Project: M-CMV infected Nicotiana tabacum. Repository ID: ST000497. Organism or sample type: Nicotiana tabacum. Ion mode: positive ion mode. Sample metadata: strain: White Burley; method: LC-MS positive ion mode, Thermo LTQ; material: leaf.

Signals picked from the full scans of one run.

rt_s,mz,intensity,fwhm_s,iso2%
166,654.1,3.3e4,2,-
166,339.4,3.2e4,2,-
166,653.3,3.1e4,1,-
166,590.0,2.4e4,2,-
166,427.7,2.2e4,5,-
166,657.0,2.1e4,2,-
166,410.5,2.1e4,2,-
166,651.2,2.0e4,2,-
166,233.6,2.0e4,2,-
166,619.7,1.8e4,2,-
166,652.3,1.8e4,3,-
166,352.2,1.7e4,4,-
166,407.4,1.6e4,2,-
166,433.4,1.6e4,2,-
166,373.6,1.6e4,2,-
166,285.1,1.5e4,3,-
166,327.3,1.4e4,2,-
166,617.9,1.4e4,3,-
166,488.3,1.4e4,5,-
166,464.0,1.4e4,2,-
166,311.4,1.4e4,2,-
166,589.2,1.4e4,4,-
166,397.5,1.3e4,2,-
166,368.2,1.3e4,4,-
166,374.5,1.3e4,2,-
166,641.3,1.2e4,4,-
166,341.4,1.2e4,2,-
166,480.7,1.2e4,3,-
166,583.5,1.1e4,3,-
166,628.7,1.0e4,3,-
167,349.3,3.9e4,1,-
167,275.0,3.6e4,3,-
167,283.1,3.2e4,4,-
167,154.2,2.3e4,2,-
167,738.1,2.0e4,3,-
167,561.4,1.9e4,2,15
167,486.2,1.7e4,3,-
167,498.3,1.7e4,3,-
167,640.5,1.6e4,4,-
167,502.2,1.6e4,3,-
